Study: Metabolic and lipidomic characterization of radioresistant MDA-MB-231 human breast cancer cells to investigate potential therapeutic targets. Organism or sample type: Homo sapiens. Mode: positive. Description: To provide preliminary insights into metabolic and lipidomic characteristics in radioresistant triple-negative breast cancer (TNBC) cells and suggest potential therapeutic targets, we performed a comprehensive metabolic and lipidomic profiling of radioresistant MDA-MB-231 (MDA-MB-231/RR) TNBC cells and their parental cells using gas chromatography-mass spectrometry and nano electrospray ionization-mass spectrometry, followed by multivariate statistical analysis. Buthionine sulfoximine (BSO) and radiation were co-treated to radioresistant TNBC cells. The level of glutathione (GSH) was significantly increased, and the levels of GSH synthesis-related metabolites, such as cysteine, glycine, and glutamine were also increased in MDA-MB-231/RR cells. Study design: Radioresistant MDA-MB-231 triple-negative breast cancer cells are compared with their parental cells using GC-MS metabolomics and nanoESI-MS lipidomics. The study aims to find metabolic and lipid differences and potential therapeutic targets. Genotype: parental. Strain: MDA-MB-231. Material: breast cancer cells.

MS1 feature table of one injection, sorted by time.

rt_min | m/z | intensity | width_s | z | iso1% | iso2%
1.88 | 704.9 | 1.8e4 | 2 | - | - | -
1.88 | 631.0 | 1.7e4 | 1 | - | - | -
1.88 | 800.2 | 3.0e4 | 5 | - | - | -
1.88 | 759.9 | 2.5e4 | 1 | - | - | -
1.88 | 1008.6 | 2.4e4 | 7 | - | - | -
1.88 | 704.4 | 2.1e4 | 4 | - | - | -
1.88 | 576.2 | 1.9e4 | 2 | - | - | -
1.88 | 607.8 | 1.8e4 | 8 | - | - | -
1.88 | 769.6 | 1.8e4 | 10 | - | - | -
1.88 | 688.3 | 1.7e4 | 3 | - | - | -
1.88 | 817.6 | 2.5e4 | 7 | - | - | -
1.88 | 895.2 | 2.4e4 | 3 | - | - | -
1.88 | 1058.5 | 2.0e4 | 1 | - | - | -
1.88 | 1033.3 | 2.0e4 | 2 | - | - | -
1.88 | 783.3 | 1.9e4 | 4 | - | - | -
1.88 | 596.7 | 1.8e4 | 8 | - | - | -
1.88 | 580.9 | 1.7e4 | 6 | - | - | -
1.88 | 878.7 | 1.7e4 | 2 | - | - | -
1.88 | 617.0 | 1.6e4 | 3 | - | - | -
1.89 | 817.9 | 2.9e4 | 2 | - | - | -
1.89 | 608.2 | 2.4e4 | 2 | - | - | -
1.89 | 706.5 | 2.3e4 | 3 | - | - | -
1.89 | 832.6 | 2.3e4 | 3 | - | - | -
1.89 | 986.2 | 2.2e4 | 7 | - | - | -
1.89 | 812.8 | 1.9e4 | 9 | - | - | -
1.89 | 810.0 | 1.8e4 | 4 | - | - | -
1.89 | 809.2 | 1.7e4 | 4 | - | - | -
1.89 | 794.4 | 2.4e4 | 9 | 1 | 79 | -
1.89 | 825.8 | 1.7e4 | 5 | - | - | -
1.89 | 676.0 | 1.7e4 | 5 | - | - | -
1.89 | 677.1 | 1.7e4 | 9 | - | - | -
1.89 | 593.7 | 2.5e4 | 5 | - | - | -
1.89 | 799.5 | 2.2e4 | 4 | - | - | -
1.89 | 748.4 | 2.1e4 | 3 | - | - | -
1.89 | 735.4 | 2.1e4 | 4 | - | - | -
1.89 | 821.4 | 2.1e4 | 6 | - | - | -
1.89 | 626.6 | 2.0e4 | 9 | - | - | -
1.89 | 685.1 | 2.4e4 | 8 | - | - | -
1.89 | 795.7 | 2.3e4 | 4 | - | - | -
1.89 | 684.1 | 2.2e4 | 6 | - | - | -
1.89 | 533.1 | 1.7e4 | 4 | - | - | -
1.89 | 807.5 | 1.6e4 | 1 | - | - | -
1.89 | 896.0 | 2.8e4 | 5 | - | - | -
1.89 | 985.3 | 2.8e4 | 3 | - | - | -
1.89 | 835.3 | 2.0e4 | 4 | - | - | -
1.89 | 641.1 | 2.0e4 | 8 | - | - | -
1.89 | 816.1 | 1.7e4 | 1 | - | - | -
1.89 | 705.6 | 1.6e4 | 3 | - | - | -
1.90 | 762.8 | 3.2e4 | 1 | 1 | 46 | -
1.90 | 816.3 | 2.4e4 | 5 | - | - | -
1.90 | 1014.8 | 1.8e4 | 4 | 1 | 84 | -
1.90 | 562.6 | 1.8e4 | 1 | - | - | -
1.90 | 770.5 | 1.7e4 | 8 | - | - | -
1.90 | 796.5 | 2.5e4 | 10 | - | - | -
1.90 | 774.4 | 2.3e4 | 6 | - | - | -
1.90 | 833.2 | 2.2e4 | 2 | - | - | -
1.90 | 826.5 | 1.9e4 | 1 | 1 | 65 | -
1.90 | 814.1 | 1.9e4 | 2 | - | - | -
1.90 | 746.8 | 3.1e4 | 1 | - | - | -
1.90 | 1071.1 | 2.3e4 | 5 | 1 | 86 | -
1.90 | 826.3 | 1.8e4 | 5 | - | - | -
1.90 | 768.5 | 2.8e4 | 3 | - | - | -
1.90 | 624.9 | 2.4e4 | 7 | 1 | 55 | -
1.90 | 1035.4 | 2.2e4 | 3 | - | - | -
1.90 | 1041.6 | 2.1e4 | 1 | - | - | -
1.90 | 678.4 | 1.9e4 | 3 | - | - | -
1.90 | 670.6 | 1.7e4 | 6 | - | - | -
1.90 | 808.0 | 1.6e4 | 4 | - | - | -
1.90 | 718.5 | 2.7e4 | 6 | - | - | -
1.90 | 564.1 | 2.6e4 | 5 | 1 | 49 | -
1.90 | 577.0 | 2.4e4 | 3 | - | - | -
1.90 | 757.7 | 2.1e4 | 2 | - | - | -
1.90 | 1033.9 | 2.0e4 | 5 | - | - | -
1.90 | 776.3 | 1.6e4 | 3 | - | - | -
1.91 | 797.9 | 2.1e4 | 4 | - | - | -
1.91 | 611.9 | 2.0e4 | 3 | - | - | -
1.91 | 1039.6 | 1.7e4 | 2 | - | - | -
1.91 | 785.6 | 3.3e4 | 3 | - | - | -
1.91 | 508.7 | 2.3e4 | 2 | - | - | -
1.91 | 600.5 | 1.9e4 | 5 | - | - | -
1.91 | 836.6 | 1.7e4 | 2 | - | - | -
1.91 | 1037.1 | 2.3e4 | 6 | 1 | 68 | -
1.91 | 706.6 | 3.0e4 | 3 | - | - | -
1.91 | 1033.0 | 1.8e4 | 2 | - | - | -
1.91 | 838.3 | 1.7e4 | 2 | - | - | -
1.91 | 1072.5 | 1.6e4 | 4 | - | - | -
1.91 | 762.4 | 2.9e4 | 3 | - | - | -
1.91 | 718.7 | 2.6e4 | 3 | - | - | -
1.91 | 798.1 | 2.0e4 | 5 | - | - | -
1.92 | 809.6 | 2.4e4 | 1 | - | - | -
1.92 | 1037.0 | 2.3e4 | 17 | - | - | -
1.92 | 775.2 | 2.1e4 | 4 | - | - | -
1.92 | 809.0 | 1.9e4 | 2 | - | - | -
1.92 | 832.1 | 1.9e4 | 5 | - | - | -
1.92 | 1062.9 | 1.7e4 | 3 | - | - | -
1.92 | 1044.0 | 1.6e4 | 3 | - | - | -
1.92 | 687.3 | 1.6e4 | 1 | - | - | -
1.92 | 768.7 | 2.2e4 | 2 | - | - | -
1.92 | 791.5 | 2.1e4 | 7 | - | - | -
1.92 | 773.8 | 2.0e4 | 2 | - | - | -
